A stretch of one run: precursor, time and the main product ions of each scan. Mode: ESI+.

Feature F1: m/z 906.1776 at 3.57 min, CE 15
64.039 5
147.054 9
149.033 8
207.012 27
208.022 6
221.066 60
222.068 20
225.027 5
227.177 8
266.973 27
266.981 11
281.025 84
282.028 24
283.019 9
284.980 6
325.962 13
326.933 6
340.989 78
341.981 7
341.991 18
342.983 19
355.038 74
356.041 20
357.032 9
400.948 10
415.001 9
429.051 100
430.054 35
431.041 16
589.057 7
652.088 7
668.940 15
751.991 10
857.916 7
874.115 6
906.177 62

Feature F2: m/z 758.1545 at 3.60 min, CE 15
73.041 6
147.054 17
207.014 35
208.019 5
221.064 17
264.997 3
266.971 4
266.978 4
281.025 100
282.025 23
283.024 7
324.955 6
326.935 9
326.943 3
340.987 37
341.985 18
342.983 6
342.991 5
355.037 23
356.040 5
400.946 4
414.995 10
415.007 4
415.996 3
416.994 4
421.741 4
429.043 6
429.050 4
429.059 4
430.053 3
431.048 3
503.061 11
504.067 6
702.640 3
758.144 10
758.157 16

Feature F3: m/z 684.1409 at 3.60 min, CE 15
73.040 9
147.050 7
147.054 11
148.053 8
149.033 8
207.015 46
208.007 8
221.065 43
222.064 4
266.975 26
281.024 13
281.030 7
282.028 13
295.077 7
303.830 5
324.954 7
325.960 7
340.987 100
341.986 32
342.984 29
343.985 8
355.040 31
356.036 28
356.046 11
357.034 11
358.674 5
400.951 20
401.943 4
429.050 64
429.058 24
430.050 58
431.040 14
431.052 9
432.052 8
474.957 5
684.139 20

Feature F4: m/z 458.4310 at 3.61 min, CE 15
58.060 2
67.032 2
91.046 3
112.885 3
116.886 2
145.089 2
152.870 2
212.218 33
213.223 5
214.217 3
252.889 3
265.777 3
276.063 2
280.087 2
292.138 2
292.919 4
297.954 2
340.693 2
344.840 2
363.239 3
366.375 73
366.667 2
367.069 2
367.221 3
367.379 20
396.118 2
397.404 3
407.354 2
418.228 2
421.404 3
428.788 2
444.396 4
447.914 2
449.965 3
454.327 2
458.431 100

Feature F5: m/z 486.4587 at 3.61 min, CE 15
80.939 3
85.094 5
91.048 4
147.054 2
148.908 6
153.073 3
158.906 2
163.931 2
189.072 3
199.212 4
203.118 2
212.220 18
213.221 4
220.974 3
240.240 4
240.249 11
241.828 2
243.933 2
247.026 4
260.952 3
279.325 2
334.802 5
335.001 4
348.123 5
383.275 2
386.747 3
394.406 28
395.401 5
395.408 13
395.418 4
402.205 3
405.264 3
438.523 2
464.739 2
469.188 4
486.457 100

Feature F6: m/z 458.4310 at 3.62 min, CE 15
58.058 1
91.048 1
91.125 2
110.049 3
115.097 2
135.069 2
152.873 1
198.205 4
212.219 59
213.223 8
224.128 2
226.229 1
230.280 2
235.040 2
247.019 1
290.255 1
340.988 1
343.033 2
344.676 1
351.926 2
358.319 1
358.876 2
360.672 1
366.376 84
367.000 2
367.021 1
367.250 2
367.381 40
368.388 3
386.686 2
398.171 3
412.446 1
414.758 1
415.504 1
441.273 2
458.432 100

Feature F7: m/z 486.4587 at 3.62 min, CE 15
80.942 2
89.054 5
91.046 5
91.050 2
133.051 2
154.109 2
198.200 1
199.096 2
202.117 2
209.124 5
212.213 2
212.220 9
215.200 2
226.232 2
240.244 3
240.252 4
241.249 2
305.118 2
315.690 2
318.289 2
365.123 1
375.053 2
384.131 2
386.972 2
394.405 46
394.914 2
395.408 10
395.417 2
402.299 2
409.144 2
459.145 2
470.147 1
470.993 3
472.137 3
472.790 3
486.458 100

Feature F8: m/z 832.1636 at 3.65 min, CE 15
73.041 13
81.942 6
147.053 27
148.055 16
149.054 7
207.007 7
207.014 6
221.065 63
243.789 11
266.974 38
267.972 7
268.973 8
271.781 8
281.026 72
282.023 15
283.021 14
295.078 7
326.935 7
340.986 28
341.987 12
355.040 100
356.040 25
357.032 10
357.039 10
378.922 6
380.241 7
414.997 27
416.005 21
418.001 6
429.052 16
430.050 9
433.189 7
748.699 6
800.122 7
832.154 22
832.170 33

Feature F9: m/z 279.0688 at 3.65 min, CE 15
128.051 13
132.072 13
133.008 13
134.983 6
147.079 5
149.975 7
152.068 6
161.799 5
170.017 6
171.017 15
172.027 9
173.034 13
178.074 5
179.135 8
182.206 7
183.020 6
184.068 8
199.011 7
201.029 100
201.151 11
205.996 14
209.893 16
216.079 15
216.123 5
219.924 7
235.243 7
239.054 7
263.198 10
264.996 8
279.069 95

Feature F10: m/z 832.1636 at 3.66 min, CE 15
73.040 10
147.053 28
207.014 18
221.065 32
222.065 22
266.975 25
267.976 8
281.028 54
281.216 7
282.024 25
282.031 5
283.021 6
283.029 10
311.267 6
325.962 4
326.935 11
340.985 15
341.987 6
355.037 100
356.039 21
357.037 23
359.042 7
400.953 8
414.996 5
416.001 9
429.042 11
429.051 12
480.067 3
503.060 8
505.062 4
555.185 3
577.074 5
584.236 5
706.204 4
832.157 19
832.171 22

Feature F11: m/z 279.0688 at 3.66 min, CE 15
69.039 6
109.090 4
121.052 3
122.067 4
128.048 3
134.957 4
141.059 6
147.102 6
150.896 9
154.066 5
156.875 4
170.200 7
171.018 15
171.026 3
173.032 7
173.037 6
174.075 4
177.065 5
179.163 4
183.020 3
184.026 4
196.941 5
196.948 6
199.009 5
201.030 100
202.031 22
209.905 6
213.833 5
224.069 4
236.119 8
252.103 9
261.144 3
263.184 3
279.067 45

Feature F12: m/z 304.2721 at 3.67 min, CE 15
58.060 4
76.060 1
79.873 2
89.958 1
91.046 47
92.049 1
98.052 1
107.976 2
109.843 3
116.030 1
117.050 1
137.107 2
138.110 1
148.876 1
160.042 2
168.070 4
174.071 1
178.951 2
179.935 1
193.004 1
197.971 2
205.001 2
212.219 80
212.248 1
213.223 13
231.173 1
234.739 2
243.778 2
245.053 2
262.189 1
264.110 1
273.727 2
281.911 1
284.684 1
286.195 1
304.273 100

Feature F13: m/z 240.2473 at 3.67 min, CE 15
69.084 10
110.040 11
119.074 11
128.924 17
140.955 8
142.916 6
144.999 8
153.076 6
162.079 13
165.932 5
174.099 17
222.743 14
227.084 7
228.242 6
240.248 100

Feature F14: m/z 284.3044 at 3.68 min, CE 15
116.923 4
148.030 6
155.988 9
164.937 6
186.956 12
197.092 6
204.969 5
212.078 6
212.976 5
223.911 4
239.023 4
249.156 4
260.855 3
266.978 4
268.057 5
269.147 6
270.124 8
278.217 6
284.305 100

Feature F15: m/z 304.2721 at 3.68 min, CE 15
65.033 1
91.046 33
94.059 1
96.036 3
114.884 1
115.014 1
134.086 1
137.858 1
137.924 1
149.105 2
171.029 2
176.092 2
176.972 1
178.944 1
178.967 1
178.987 1
183.217 1
184.778 1
199.079 1
212.195 1
212.219 54
213.217 1
213.223 3
249.072 1
252.922 1
264.996 1
266.977 3
275.049 1
289.201 1
304.272 100

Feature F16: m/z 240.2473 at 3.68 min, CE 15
98.965 10
153.057 4
158.961 4
159.091 19
162.005 3
180.981 8
200.104 4
203.077 4
214.916 7
221.022 3
222.178 9
240.247 100

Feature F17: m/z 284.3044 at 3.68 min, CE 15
116.921 6
122.058 3
166.070 3
175.090 4
178.949 6
179.184 7
186.958 5
188.051 5
211.110 5
215.082 7
217.110 3
224.126 5
238.112 4
266.976 5
266.996 9
284.305 100

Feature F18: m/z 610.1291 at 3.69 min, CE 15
60.959 5
73.041 25
132.872 5
147.054 24
194.939 6
207.017 8
221.066 25
221.071 7
222.065 9
223.060 10
224.071 5
250.942 9
264.999 8
266.976 42
267.972 13
267.979 20
278.936 7
281.024 47
282.031 8
299.036 7
304.713 6
326.934 9
326.939 13
341.984 9
355.039 100
355.835 8
356.040 36
357.037 17
357.044 9
386.756 5
400.942 12
414.996 5
416.006 10
512.220 9
591.806 6
610.131 24

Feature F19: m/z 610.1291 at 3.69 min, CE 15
73.040 13
131.022 6
147.053 8
221.065 45
223.064 6
250.945 7
264.991 10
266.976 73
267.977 6
275.049 6
280.914 5
281.025 13
282.034 5
283.021 9
308.749 7
326.935 6
341.993 5
355.038 100
355.242 5
356.035 37
356.045 38
357.036 18
358.038 10
379.712 6
391.047 6
400.947 12
400.956 10
401.949 9
402.944 7
405.463 6
419.369 10
528.450 5
562.120 6
577.072 5
600.473 6
610.125 25

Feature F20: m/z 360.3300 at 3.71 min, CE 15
54.972 1
58.059 1
65.032 1
68.074 1
73.079 1
87.981 1
91.046 17
92.049 1
112.886 1
123.056 1
140.134 1
164.076 1
174.169 1
185.076 1
195.069 1
265.131 1
268.275 44
268.736 1
268.864 1
269.279 10
286.110 1
286.813 1
290.344 1
321.664 1
323.133 1
323.700 1
335.178 1
336.691 1
347.296 1
352.672 1
353.190 1
360.331 100

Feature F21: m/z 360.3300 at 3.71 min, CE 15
58.060 1
63.019 1
70.068 1
91.047 11
92.049 1
196.118 1
220.147 1
240.248 1
247.196 1
261.222 1
267.825 1
268.275 50
269.280 10
270.284 1
292.786 1
306.815 1
320.774 1
323.241 1
324.956 1
332.135 1
346.270 1
358.433 1
360.331 100

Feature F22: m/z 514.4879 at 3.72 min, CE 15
52.980 2
71.922 3
91.045 2
109.052 2
111.933 3
113.012 3
114.130 2
125.893 2
142.009 2
166.945 2
168.052 5
173.901 2
174.080 3
212.760 2
226.231 8
240.248 19
240.778 2
241.247 3
241.253 3
280.716 2
331.854 3
342.067 2
345.104 2
352.887 4
398.144 3
405.925 2
406.803 2
422.433 54
423.434 12
423.441 24
424.088 2
424.442 6
453.782 8
491.423 4
492.386 2
514.486 100

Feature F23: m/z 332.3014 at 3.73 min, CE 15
58.059 1
65.033 1
91.047 22
92.048 1
240.247 50
241.251 8
332.302 100

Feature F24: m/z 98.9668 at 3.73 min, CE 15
50.955 100

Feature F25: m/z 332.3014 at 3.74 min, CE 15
58.059 1
91.046 20
92.050 1
240.248 46
241.250 10
332.302 100

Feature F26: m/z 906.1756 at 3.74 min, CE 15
73.039 13
147.051 7
149.031 11
207.013 28
207.020 13
208.013 8
221.062 54
221.067 21
225.024 9
266.977 25
281.021 10
281.027 12
282.025 10
295.085 7
327.933 8
328.072 8
330.880 8
340.988 62
341.817 7
341.988 18
342.985 21
355.037 51
355.044 13
356.037 23
356.050 10
357.029 6
400.954 9
414.996 10
416.001 11
429.050 100
430.051 33
431.043 11
432.029 7
712.553 7
892.134 7
906.174 66

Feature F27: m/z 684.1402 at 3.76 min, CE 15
73.041 9
91.021 4
147.053 25
148.054 4
149.032 9
207.015 27
209.013 5
221.062 19
221.068 19
266.053 4
266.974 10
266.979 7
267.981 4
281.021 9
281.028 24
291.902 6
324.956 15
325.956 7
325.961 4
340.986 100
341.987 18
342.000 4
342.985 5
355.035 48
356.032 6
378.393 4
400.948 8
401.946 4
402.950 5
424.039 4
429.048 40
430.047 23
431.048 18
432.048 7
474.965 4
684.136 26

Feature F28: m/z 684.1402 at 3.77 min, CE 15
73.040 18
147.054 18
179.781 3
207.014 48
208.015 9
221.066 18
222.061 8
222.067 5
223.041 4
223.065 4
266.971 8
266.977 18
267.001 3
267.973 4
281.026 22
282.028 9
324.952 6
324.960 5
340.986 100
341.987 24
342.985 5
355.037 18
356.037 8
356.045 5
357.036 11
360.287 5
400.954 7
401.955 3
429.051 58
430.050 26
431.045 7
431.053 9
432.048 7
489.015 4
603.379 3
684.135 19

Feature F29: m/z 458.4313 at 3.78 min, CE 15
63.977 3
66.934 2
71.946 1
91.046 3
99.057 3
198.204 3
199.205 2
200.999 2
206.057 3
212.220 19
213.220 2
215.101 2
221.084 2
247.767 3
286.219 2
291.348 1
302.955 2
310.948 2
324.055 1
349.658 2
355.978 3
366.375 48
366.388 6
367.370 2
367.381 10
367.393 2
368.398 2
376.816 2
382.937 3
384.152 1
399.684 4
424.915 3
437.313 4
443.709 1
445.330 2
458.429 100

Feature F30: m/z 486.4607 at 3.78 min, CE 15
105.914 2
143.111 3
168.970 3
172.919 3
205.043 4
209.940 3
212.216 6
212.221 17
213.222 5
218.818 4
240.247 20
240.253 5
241.253 3
241.750 2
248.086 2
259.092 3
275.275 4
287.733 2
313.999 2
322.173 4
348.052 2
365.113 5
366.129 3
394.407 50
395.396 6
395.413 7
395.720 3
396.779 2
399.117 2
402.944 4
409.300 2
417.156 2
419.320 4
451.107 2
483.546 2
486.460 100

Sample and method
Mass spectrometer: Waters SYNAPT G2-S
